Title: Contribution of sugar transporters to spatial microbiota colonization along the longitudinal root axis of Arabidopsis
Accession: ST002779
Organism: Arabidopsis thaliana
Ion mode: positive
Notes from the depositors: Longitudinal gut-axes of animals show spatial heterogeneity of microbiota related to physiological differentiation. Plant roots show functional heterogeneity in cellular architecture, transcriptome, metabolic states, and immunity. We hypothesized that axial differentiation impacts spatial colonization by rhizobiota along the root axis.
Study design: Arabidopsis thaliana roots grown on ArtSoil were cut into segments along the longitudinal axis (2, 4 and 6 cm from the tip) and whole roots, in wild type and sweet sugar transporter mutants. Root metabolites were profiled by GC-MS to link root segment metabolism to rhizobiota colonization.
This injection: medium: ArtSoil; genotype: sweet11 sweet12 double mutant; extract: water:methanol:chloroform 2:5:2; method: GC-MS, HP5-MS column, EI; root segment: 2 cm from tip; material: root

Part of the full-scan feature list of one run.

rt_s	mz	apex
885	160.1	2.4e5
885	217.1	2.1e5
885	103.1	8.9e4
885	157.1	8.1e4
885	129.0	7.4e4
885	229.1	6.6e4
885	117.0	6.1e4
885	204.1	5.1e4
885	189.1	5.1e4
885	133.0	4.9e4
885	191.1	3.0e4
885	307.1	2.9e4
885	231.1	2.6e4
885	305.1	2.4e4
885	131.0	2.1e4
885	89.0	2.1e4
885	130.0	2.0e4
885	274.1	1.7e4
885	216.1	1.4e4
885	233.1	1.3e4
885	221.1	1.3e4
885	306.1	1.1e4
885	143.0	1.0e4
885	291.1	2.9e4
885	277.1	2.3e4
885	364.2	2.2e4
885	201.1	1.8e4
885	262.1	1.6e4
885	365.2	1.1e4
888	174.1	2.4e4
888	317.2	1.6e4
888	156.1	1.4e4
894	319.2	1.0e5
894	73.1	8.2e4
894	205.1	7.3e4
894	160.1	3.2e4
894	217.1	3.2e4
894	103.0	2.7e4
894	129.0	1.4e4
894	157.0	1.3e4
894	133.0	1.3e4
894	117.0	1.1e4
894	204.1	1.0e4
895	229.1	1.1e4
897	218.1	2.7e4
901	319.1	1.0e4
904	374.1	1.2e4
908	281.0	1.9e4
908	221.1	1.1e4
920	204.1	1.4e4
932	117.0	1.1e4
932	286.2	9.9e3
933	217.1	1.7e4
933	319.1	1.4e4
933	205.1	1.3e4
933	292.1	2.2e4
938	313.3	4.8e5
938	117.0	3.8e5
938	73.1	2.2e5
938	132.0	2.0e5
938	75.0	1.6e5
938	129.0	1.5e5
938	145.1	1.3e5
938	131.0	6.2e4
938	201.1	4.6e4
938	133.0	4.4e4
938	69.0	3.1e4
938	285.2	3.1e4
938	269.2	2.4e4
938	116.0	2.1e4
938	83.1	1.8e4
938	95.1	1.8e4
938	185.1	1.7e4
938	187.1	1.7e4
938	97.1	1.6e4
938	159.1	1.6e4
938	243.1	1.5e4
938	81.1	1.5e4
938	98.1	1.4e4
938	134.0	1.4e4
938	143.0	1.3e4
938	67.1	1.1e4
938	171.1	1.1e4
938	328.3	4.7e4
938	229.1	1.0e4
956	259.1	3.5e4
956	100.0	1.1e4
957	189.1	1.9e4
960	258.1	2.5e4
965	103.0	1.2e4
966	218.1	1.3e4
966	217.1	4.7e4
966	205.1	1.4e4
966	73.1	5.4e4
966	361.2	3.2e4
966	204.1	1.6e4
974	73.1	7.6e4
974	129.0	1.3e4
974	133.0	1.3e4
974	320.1	1.2e4
975	305.1	1.3e5
975	217.1	1.2e5
975	318.1	6.4e4
975	191.1	5.9e4
975	265.1	2.9e4
975	319.1	2.8e4
975	204.1	2.5e4
975	432.2	1.2e4
975	103.0	1.1e4
975	433.2	1.1e4
975	367.2	1.0e4
975	221.1	1.6e4
976	355.1	3.0e4
976	281.0	1.7e4
1014	314.3	1.1e4
1019	357.2	1.3e4
1023	341.3	5.6e5
1023	117.0	4.2e5
1023	132.0	2.4e5
1023	73.1	2.3e5
1023	129.0	1.7e5
1023	75.0	1.7e5
1023	145.1	1.6e5
1023	131.0	6.3e4
1023	201.1	6.2e4
1023	133.1	5.4e4
1023	69.1	3.6e4
1023	313.2	3.5e4
1023	297.2	3.1e4
1023	83.1	2.2e4
1023	97.1	2.2e4
1023	185.1	2.2e4
1023	257.2	2.2e4
1023	116.0	2.1e4
1023	187.1	2.1e4
1023	95.1	1.9e4
1023	159.1	1.8e4
1023	98.1	1.8e4
1023	143.0	1.6e4
1023	81.1	1.6e4
1023	134.0	1.5e4
1023	71.1	1.3e4
1023	111.1	1.2e4
1023	171.1	1.2e4
1023	67.1	1.2e4
1023	271.2	1.0e4
1023	72.1	1.0e4
1023	84.1	9.9e3
1023	356.3	7.7e4
1023	243.1	1.3e4
1024	202.1	1.5e4
1026	299.1	2.2e4
1026	227.0	1.8e4
1026	211.0	1.1e4
1026	315.1	1.3e4
1027	414.2	3.1e4
1027	242.1	1.0e4
1032	333.1	1.0e4
1037	429.1	2.4e4
1037	355.1	2.2e4
1037	221.0	1.7e4
1037	281.0	1.4e4
1075	387.1	1.4e4
1075	299.1	1.5e4
1094	73.1	3.3e4
1094	281.0	2.5e4
1094	429.1	2.3e4
1094	221.1	2.5e4
1094	355.1	2.3e4
1094	503.2	1.0e4
1141	204.1	1.0e4
1148	73.1	3.6e4
1148	221.1	3.6e4
1148	355.1	4.6e4
1148	281.0	3.4e4
1148	429.1	2.1e4
1148	503.1	1.1e4
1148	295.1	1.0e4
1171	186.1	2.0e4
1198	361.2	4.5e5
1198	217.1	1.5e5
1198	73.1	1.5e5
1198	437.2	6.9e4
1198	271.1	5.8e4
1198	169.1	4.9e4
1198	103.0	3.7e4
1198	129.1	3.5e4
1198	243.1	3.3e4
1198	451.2	2.9e4
1198	191.0	2.8e4
1198	319.1	2.6e4
1198	204.1	1.6e4
1198	331.1	1.5e4
1198	205.1	1.5e4
1198	230.1	1.3e4
1198	133.0	1.2e4
1198	131.0	1.2e4
1198	189.1	1.1e4
1198	320.2	1.1e4
1198	245.1	1.0e4
1198	355.1	6.2e4
1198	221.1	5.5e4
1198	429.1	5.1e4
1198	281.0	4.2e4
1198	295.1	1.8e4
1198	341.0	1.4e4
1198	503.1	1.1e4
1198	117.0	9.9e3
1201	239.2	1.3e4
1206	239.2	1.8e4
1235	185.1	3.6e4
1240	361.2	1.2e4
1240	217.1	1.1e4
1240	204.1	1.5e4
1244	73.1	4.3e4
1244	341.0	1.3e4
1244	355.1	5.0e4
1244	221.1	4.9e4
1244	281.0	4.3e4
1244	429.1	4.0e4
1244	295.1	1.7e4
1244	503.2	1.5e4
1267	267.2	1.8e4
1267	201.1	1.0e4
1272	267.2	2.2e4
1272	201.1	1.1e4
1272	341.2	1.0e4
1288	221.1	4.9e4
1288	355.1	4.9e4
1288	281.0	4.2e4
1288	73.0	4.0e4
1288	295.1	1.6e4
1288	341.0	1.3e4
1288	503.1	1.3e4
1288	429.1	3.4e4
1288	431.1	1.0e4
1298	217.1	1.7e4
1298	191.0	1.6e4
1298	204.1	1.2e4
1317	324.2	2.1e4
1317	361.2	1.9e4
1320	204.1	1.0e5
1320	217.1	2.3e4
1320	191.0	2.1e4
1329	361.2	1.0e4
1329	73.1	4.9e4
1329	217.1	1.8e4
1329	354.2	1.5e4
1329	355.1	4.7e4
1329	221.1	4.5e4
1329	281.0	4.2e4
1329	429.1	3.0e4
1329	295.1	1.5e4
1329	341.0	1.2e4
1329	503.2	1.1e4
1373	221.1	3.1e4
1373	429.1	2.1e4
1373	355.1	3.0e4
1373	341.0	1.1e4
1373	295.1	9.9e3
1399	129.0	1.1e4
1399	343.3	9.9e3
1411	83.1	1.2e4
1422	221.1	2.4e4
1422	355.1	2.1e4
1422	429.1	1.5e4
1435	95.1	2.0e4
1435	105.1	1.4e4
1435	143.1	1.2e4
1435	130.0	1.1e4
1435	85.1	1.1e4
1435	93.1	1.1e4
1435	129.1	6.0e4
1435	357.4	5.6e4
1435	486.5	2.6e4
1435	121.1	2.1e4
1435	145.1	2.0e4
1435	255.2	1.9e4
1435	107.1	1.8e4
1435	119.1	1.7e4
1435	81.1	1.6e4
1435	356.3	1.5e4
1435	131.1	1.5e4
1435	159.1	1.4e4
1435	135.1	1.4e4
1435	161.1	1.4e4
1435	109.1	1.3e4
1435	163.1	1.2e4
1435	160.1	1.2e4
1435	71.1	1.1e4
1435	213.1	1.0e4
1436	396.4	6.1e4
1436	381.4	2.5e4
1436	133.1	1.8e4
1436	275.2	1.3e4
1480	221.1	1.6e4
1480	429.1	1.0e4
1481	355.1	1.5e4
1551	221.1	1.3e4
1551	355.1	1.1e4
